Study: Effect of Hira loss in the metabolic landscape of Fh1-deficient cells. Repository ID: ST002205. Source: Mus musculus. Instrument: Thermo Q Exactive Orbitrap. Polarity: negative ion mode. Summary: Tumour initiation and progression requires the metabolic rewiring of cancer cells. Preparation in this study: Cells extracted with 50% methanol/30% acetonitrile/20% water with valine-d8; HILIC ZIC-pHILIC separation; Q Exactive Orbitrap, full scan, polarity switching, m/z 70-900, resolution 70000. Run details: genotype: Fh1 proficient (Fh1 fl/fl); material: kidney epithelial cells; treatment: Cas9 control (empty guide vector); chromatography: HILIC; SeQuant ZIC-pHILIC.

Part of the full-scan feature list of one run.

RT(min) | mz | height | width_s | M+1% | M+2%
16.99 | 326.852 | 1.3e7 | 9 | 4 | 15
16.99 | 182.932 | 1.2e7 | 13 | 3 | 8
16.99 | 200.942 | 5.0e6 | 12 | - | -
16.99 | 448.791 | 4.4e6 | 8 | 5 | 19
16.99 | 304.870 | 2.4e6 | 12 | - | -
16.99 | 488.784 | 2.0e6 | 7 | - | -
17.01 | 260.880 | 1.5e7 | 9 | 3 | 14
17.01 | 95.986 | 1.0e7 | 14 | - | -
17.01 | 139.976 | 6.2e6 | 14 | - | -
17.01 | 382.819 | 3.5e6 | 9 | 4 | 20
17.01 | 156.952 | 2.8e6 | 13 | - | -
17.01 | 464.765 | 1.6e6 | 8 | - | -
17.03 | 220.888 | 2.1e7 | 10 | 2 | 15
17.03 | 160.950 | 7.3e6 | 14 | - | -
17.03 | 342.826 | 4.9e6 | 8 | 4 | 23
17.03 | 276.854 | 4.2e6 | 9 | 3 | 19
17.03 | 320.844 | 1.8e6 | 8 | 3 | 19
17.03 | 358.800 | 1.2e6 | 8 | - | -
17.05 | 116.960 | 1.7e7 | 15 | 1 | 8
17.05 | 72.970 | 4.9e6 | 6 | - | -
17.05 | 236.862 | 4.0e6 | 9 | 4 | 20
17.05 | 198.906 | 3.5e6 | 10 | - | -
17.05 | 154.916 | 2.3e6 | 10 | - | -
17.07 | 101.061 | 1.8e6 | 26 | - | -
17.13 | 101.061 | 2.0e6 | 11 | - | -
17.13 | 96.970 | 1.6e6 | 14 | - | -
17.15 | 94.981 | 3.9e6 | 13 | - | -
17.26 | 94.981 | 4.3e6 | 11 | - | -
17.30 | 101.061 | 1.9e6 | 7 | - | -
17.44 | 101.061 | 1.8e6 | 6 | - | -
17.48 | 94.981 | 4.4e6 | 33 | - | -
17.50 | 96.970 | 2.0e6 | 30 | - | -
17.88 | 101.061 | 1.9e6 | 7 | - | -
17.90 | 91.022 | 1.8e6 | 187 | - | -
17.94 | 94.981 | 4.5e6 | 15 | - | -
17.94 | 96.970 | 1.9e6 | 27 | - | -
17.97 | 101.061 | 1.8e6 | 5 | - | -
17.97 | 157.124 | 1.7e6 | 208 | - | -
18.13 | 172.958 | 2.3e6 | 144 | - | -
18.15 | 101.061 | 1.8e6 | 5 | - | -
18.23 | 101.061 | 1.8e6 | 5 | - | -
18.31 | 101.061 | 1.8e6 | 6 | - | -
18.35 | 94.981 | 4.1e6 | 4 | - | -
18.41 | 94.981 | 4.0e6 | 11 | - | -
18.41 | 101.061 | 1.8e6 | 5 | - | -
18.41 | 96.970 | 1.8e6 | 59 | - | -
18.47 | 101.061 | 1.8e6 | 7 | - | -
18.62 | 94.981 | 4.1e6 | 21 | - | -
18.68 | 101.061 | 1.8e6 | 8 | - | -
18.76 | 101.061 | 1.8e6 | 11 | - | -
18.90 | 94.981 | 4.0e6 | 15 | - | -
19.06 | 101.061 | 1.8e6 | 14 | - | -
19.14 | 94.981 | 4.0e6 | 20 | - | -
19.18 | 101.061 | 1.8e6 | 9 | - | -
19.37 | 96.970 | 1.6e6 | 11 | - | -
19.39 | 101.061 | 1.9e6 | 14 | - | -
19.53 | 191.020 | 2.7e6 | 97 | 7 | -
19.59 | 96.970 | 1.5e6 | 15 | - | -
19.67 | 94.981 | 3.6e6 | 22 | - | -
20.10 | 101.061 | 1.8e6 | 11 | - | -
20.16 | 96.970 | 1.2e6 | 20 | - | -
20.18 | 169.099 | 4.5e6 | 52 | 9 | -
20.34 | 101.061 | 1.8e6 | 12 | - | -
20.40 | 101.061 | 1.8e6 | 6 | - | -
20.62 | 139.007 | 1.3e6 | 7 | - | -
20.69 | 101.061 | 1.9e6 | 20 | - | -
20.75 | 94.981 | 4.0e6 | 51 | - | -
20.81 | 171.139 | 1.2e6 | 22 | - | -
20.83 | 94.981 | 3.8e6 | 5 | - | -
20.85 | 101.061 | 1.9e6 | 5 | - | -
20.89 | 139.007 | 1.4e6 | 16 | - | -
20.93 | 170.997 | 1.6e6 | 233 | - | -
20.97 | 94.981 | 4.1e6 | 89 | - | -
21.07 | 139.007 | 1.4e6 | 12 | - | -
21.09 | 101.061 | 2.0e6 | 14 | - | -
21.15 | 139.007 | 1.3e6 | 14 | - | -
21.36 | 101.061 | 2.0e6 | 9 | - | -
21.48 | 101.061 | 2.1e6 | 9 | - | -
21.52 | 172.958 | 3.8e6 | 210 | - | -
21.70 | 101.061 | 2.2e6 | 14 | - | -
21.97 | 101.061 | 2.1e6 | 8 | - | -
22.09 | 101.061 | 2.1e6 | 20 | - | -
22.25 | 171.139 | 1.3e6 | 100 | - | -
22.40 | 94.981 | 2.5e6 | 14 | - | -
22.40 | 101.061 | 2.1e6 | 8 | - | -
22.58 | 101.061 | 2.1e6 | 18 | - | -
22.68 | 94.981 | 2.5e6 | 18 | - | -
22.86 | 101.061 | 2.2e6 | 9 | - | -
23.25 | 94.981 | 2.5e6 | 41 | - | -
23.33 | 101.061 | 2.1e6 | 21 | - | -
23.68 | 94.981 | 2.3e6 | 7 | - | -
24.06 | 101.061 | 2.2e6 | 17 | - | -
24.08 | 157.124 | 2.0e6 | 240 | - | -
24.29 | 101.061 | 2.1e6 | 15 | - | -
24.55 | 101.061 | 2.3e6 | 18 | - | -
